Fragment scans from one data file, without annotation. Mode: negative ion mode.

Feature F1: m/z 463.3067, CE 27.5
strong, above 20% of base peak: 171.102 271.025 291.197 300.028 309.207
weak, below 20%: 57.033 59.012 78.958 96.959 107.850 125.096 139.112 151.003 187.097 199.134 209.118 221.920 243.029 247.206 255.029 291.228 292.199 299.991 300.998 301.034 310.211 445.295 463.303

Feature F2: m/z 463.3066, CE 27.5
strong, above 20% of base peak: 171.102 291.197 309.207
weak, below 20%: 59.012 107.086 125.096 127.112 139.112 152.047 153.091 172.106 199.097 199.133 209.119 247.207 263.202 271.024 273.186 292.201 299.992 300.027 300.998 301.034 310.210 401.305 427.286 445.296 446.299

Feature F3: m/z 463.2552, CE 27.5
strong, above 20% of base peak: 59.013 463.255
weak, below 20%: 57.033 60.016 71.013 73.028 83.013 85.028 89.023 93.033 95.013 101.023 113.023 137.023 151.003 161.045 209.119 243.030 255.030 259.061 271.025 300.027 301.034 361.224 385.224 403.232 421.244 445.244

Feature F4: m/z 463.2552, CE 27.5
strong, above 20% of base peak: 59.013 300.027 301.202 463.255
weak, below 20%: 71.013 73.028 83.012 85.028 87.007 89.023 101.023 113.023 115.075 119.034 135.044 151.003 153.019 165.055 173.045 179.034 191.055 209.118 255.030 271.025 283.155 301.035 301.108 403.237

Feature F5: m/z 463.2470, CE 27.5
strong, above 20% of base peak: 295.228
weak, below 20%: 59.012 78.958 110.984 113.096 167.011 171.102 185.022 195.138 255.030 271.025 277.217 278.221 296.231 299.991 300.028 300.999 301.035 463.247

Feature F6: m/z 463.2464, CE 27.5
strong, above 20% of base peak: 295.228
weak, below 20%: 59.013 78.958 110.984 141.128 155.144 167.011 171.102 185.118 249.222 255.030 271.025 293.214 296.232 299.991 300.027 300.998 301.035

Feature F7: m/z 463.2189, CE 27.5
strong, above 20% of base peak: 59.013 71.013 85.028 101.023 161.045 301.035 331.176 463.219
weak, below 20%: 55.018 57.033 73.028 75.008 83.013 89.023 95.013 99.008 107.013 113.023 125.024 148.016 149.024 151.003 159.029 163.002 191.056 209.118 272.031 300.027

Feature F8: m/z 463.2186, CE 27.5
strong, above 20% of base peak: 59.013 71.012 75.007 89.023 209.118
weak, below 20%: 72.992 73.028 83.013 85.028 101.023 113.023 119.034 121.029 125.023 137.023 151.003 161.045 179.056 191.055 205.123 210.121 227.128 253.092 271.026 300.026 301.035 403.198 463.222

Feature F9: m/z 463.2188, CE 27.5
strong, above 20% of base peak: 209.118 271.025 300.027 301.035
weak, below 20%: 59.013 71.013 73.028 83.049 85.028 89.023 101.023 113.023 121.028 151.003 161.045 163.003 163.112 165.127 178.998 191.055 210.121 227.128 243.029 253.093 255.030 256.034 272.030 302.039

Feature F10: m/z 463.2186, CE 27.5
strong, above 20% of base peak: 183.138 463.218
weak, below 20%: 59.013 71.013 73.028 85.028 89.023 101.023 113.023 161.045 165.128 184.142 209.118 227.128 235.081 253.093

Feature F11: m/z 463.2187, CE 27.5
strong, above 20% of base peak: 183.138 463.218
weak, below 20%: 59.013 71.012 73.028 85.028 87.007 89.023 101.023 113.023 119.034 161.045 165.128 184.142 209.117 227.128 235.082 253.093

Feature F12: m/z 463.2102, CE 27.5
strong, above 20% of base peak: 78.958 171.006 463.210
weak, below 20%: 59.013 96.968 151.003 152.995 209.118 243.030 255.030 271.025 300.027 301.035 371.165

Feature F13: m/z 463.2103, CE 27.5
strong, above 20% of base peak: 78.958 152.995 171.006 463.209
weak, below 20%: 59.013 71.013 85.028 96.968 101.023 120.996 125.024 151.003 169.013 191.056 243.029 255.029 271.025 300.027 301.035

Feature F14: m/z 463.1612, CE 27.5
strong, above 20% of base peak: 59.013 71.013 89.023 101.023 113.023 119.034 271.025 300.027
weak, below 20%: 72.992 85.028 87.008 93.033 108.021 133.029 135.044 143.034 151.003 161.045 173.045 179.055 183.138 191.055 243.030 255.029 267.066 268.074 283.098 301.035

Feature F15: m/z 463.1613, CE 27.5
strong, above 20% of base peak: 59.013 71.013 89.023 101.023 113.023 119.034 271.025 300.027 301.035
weak, below 20%: 72.992 85.028 87.007 93.033 95.012 108.020 133.028 135.044 143.034 151.003 161.044 179.055 183.138 191.055 243.030 255.030 257.129 267.067 283.097

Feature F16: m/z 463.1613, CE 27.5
strong, above 20% of base peak: 59.013 177.055 191.055 195.066 227.129 257.129 300.028 301.108 463.160
weak, below 20%: 71.013 73.028 83.012 85.028 89.023 93.034 101.023 113.023 135.044 136.076 165.055 199.134 255.030 271.025 283.098 301.036 301.202 302.111 315.135

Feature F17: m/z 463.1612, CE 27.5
strong, above 20% of base peak: 59.013 177.055 191.055 195.066 300.027 301.108 463.159
weak, below 20%: 71.013 73.028 85.028 89.023 93.033 101.023 113.023 129.091 133.065 135.044 161.024 165.055 175.039 178.058 255.030 257.129 271.025 283.097 301.035 301.201 302.112

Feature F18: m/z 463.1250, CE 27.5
strong, above 20% of base peak: 93.033 137.023
weak, below 20%: 59.013 71.013 138.027 139.039 171.080 173.060 197.061 215.071 241.050 259.061 260.064 271.025 300.027 301.035

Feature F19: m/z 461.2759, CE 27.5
strong, above 20% of base peak: 59.013
weak, below 20%: 60.016 71.013 73.028 83.013 85.028 87.044 89.023 95.013 99.007 101.023 113.023 125.024 135.044 161.044 173.045 191.056 223.134 224.137 241.015 257.212 271.026 299.020 299.188 401.254 402.260 419.266 420.270

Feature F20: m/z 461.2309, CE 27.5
strong, above 20% of base peak: 235.170 275.201 293.212
weak, below 20%: 57.033 59.013 71.049 71.060 78.958 96.959 110.984 113.096 121.101 167.011 171.102 185.021 207.102 223.170 225.112 231.211 236.173 276.205 294.216 461.231

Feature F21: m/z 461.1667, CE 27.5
strong, above 20% of base peak: 59.013
weak, below 20%: 60.016 211.076 213.055 255.066 256.070

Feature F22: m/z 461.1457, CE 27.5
strong, above 20% of base peak: 119.049 179.034 299.092
weak, below 20%: 59.013 71.013 73.028 75.008 77.039 89.023 101.023 105.033 113.023 117.034 120.053 121.029 135.044 161.024 180.038 191.055 197.045 225.113 239.128 241.014 270.017 271.025 281.082 299.021 300.096

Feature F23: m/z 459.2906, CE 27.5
strong, above 20% of base peak: 107.049 163.112 283.170 459.291
weak, below 20%: 69.935 69.939 108.052 152.995 164.115 284.174 295.171 296.173

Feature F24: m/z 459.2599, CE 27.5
strong, above 20% of base peak: 59.013
weak, below 20%: 60.016 70.063 71.013 73.028 83.013 85.028 89.023 93.033 95.012 101.023 113.023 119.034 135.044 137.023 161.044 179.055 399.239 417.249

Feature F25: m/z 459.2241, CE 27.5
strong, above 20% of base peak: 59.013 177.019
weak, below 20%: 57.033 70.927 71.013 72.992 73.028 85.028 87.008 89.023 93.034 99.007 101.023 109.029 113.024 125.024 128.034 133.029 135.044 137.023 149.097 161.045 173.045 191.056 255.030 279.160 417.211 459.227

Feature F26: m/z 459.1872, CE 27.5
strong, above 20% of base peak: 59.013
weak, below 20%: 60.016 71.013 73.028 89.023 101.023 113.023 161.045 339.147 357.156 399.166

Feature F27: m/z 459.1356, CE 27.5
strong, above 20% of base peak: 73.028 111.008 117.018
weak, below 20%: 57.033 59.012 67.017 70.989 71.012 82.889 89.023 99.007 101.023 109.029 112.011 113.023 115.003 116.928 118.050 118.979 119.034 153.018 173.008 179.055 278.260 280.136 336.761 341.108 455.099

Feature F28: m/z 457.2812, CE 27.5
strong, above 20% of base peak: 277.217
weak, below 20%: 59.012 70.910 71.013 89.023 161.045 179.056 207.176 278.220 291.932 385.408 395.960 396.123 396.879

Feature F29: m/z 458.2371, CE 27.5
strong, above 20% of base peak: 60.008 337.217
weak, below 20%: 59.013 69.043 89.024 106.093 147.081 149.096 161.096 163.112 187.112 277.218 294.213 309.222 338.221 458.238

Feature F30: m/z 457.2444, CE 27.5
strong, above 20% of base peak: 59.013
weak, below 20%: 57.033 60.016 71.013 72.992 73.028 81.033 83.013 85.028 87.008 89.023 93.033 95.013 99.008 99.044 101.023 109.028 113.023 119.034 135.044 137.023 153.018 161.024 161.045 173.045 191.055 397.223 415.234

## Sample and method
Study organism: Morus alba
Acquired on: Q Exactive
Study: Reference metabolome of Morus alba, several tissues, redundant spectra removed
